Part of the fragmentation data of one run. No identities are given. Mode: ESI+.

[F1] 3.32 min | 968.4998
Product m/z	rel_int
227.099	2141
229.154	9999
284.123	1638
344.147	1797
397.201	1887
455.250	3806
512.275	1947
625.338	1616
740.336	2903
752.378	5883

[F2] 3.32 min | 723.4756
Product m/z	rel_int
171.113	1615
226.157	1511
246.181	1117
323.206	1559
343.232	2749
344.222	686
440.287	9999
441.283	2406
553.374	932
723.478	2671

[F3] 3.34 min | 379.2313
Product m/z	rel_int
120.079	1539
173.128	975
176.105	1019
215.138	9999
216.140	1352
221.130	1123
227.112	6201
244.140	3059
315.213	1003
343.203	1005

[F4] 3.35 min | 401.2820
Product m/z	rel_int
112.086	3508
140.084	2502
157.107	1712
183.149	5434
225.171	9999
229.152	1645
271.175	3291
288.202	7792
384.263	3000
401.284	8163

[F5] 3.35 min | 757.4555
Product m/z	rel_int
201.125	795
215.137	1432
227.108	2208
229.154	1197
284.125	643
409.202	624
427.227	1064
526.260	830
543.329	897
757.457	9999

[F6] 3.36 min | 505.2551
Product m/z	rel_int
120.080	5727
129.098	2341
166.085	2580
221.127	9999
222.133	1087
240.130	997
242.113	1434
249.119	1334
253.107	994
407.187	2311

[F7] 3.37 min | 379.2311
Product m/z	rel_int
110.071	1305
120.081	4111
176.107	1854
215.139	9999
221.128	1598
221.165	1600
227.113	7084
233.147	1844
244.137	3471
326.183	2073

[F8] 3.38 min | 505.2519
Product m/z	rel_int
120.079	5458
129.100	1826
136.078	1473
166.085	1396
176.105	1501
221.128	9999
222.133	1931
229.154	3833
240.133	1620
249.120	1352

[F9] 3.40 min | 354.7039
Product m/z	rel_int
110.072	2705
120.081	3928
166.060	2815
181.104	1756
192.079	3291
197.128	2365
209.102	9999
229.149	1950
322.188	2829
336.164	1682

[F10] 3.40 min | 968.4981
Product m/z	rel_int
229.153	6230
284.121	1611
455.247	1520
512.269	2546
625.359	1256
655.334	1445
740.343	1654
752.383	9999
753.384	3154
968.498	3220

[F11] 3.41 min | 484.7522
Product m/z	rel_int
120.082	1501
132.101	1997
175.120	1455
191.117	3620
197.127	1551
215.099	1617
229.153	9999
243.083	1643
243.135	2197
395.190	1910

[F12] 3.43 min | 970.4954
Product m/z	rel_int
229.152	2173
363.205	671
455.248	676
512.274	873
655.323	1814
752.383	9999
753.386	3195
754.390	660
968.498	631
970.497	910

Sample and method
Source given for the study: animalia
Acquired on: maXis
Preparation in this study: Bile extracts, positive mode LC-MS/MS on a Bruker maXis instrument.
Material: bile
Method: positive mode LC-MS/MS, maXis
Study: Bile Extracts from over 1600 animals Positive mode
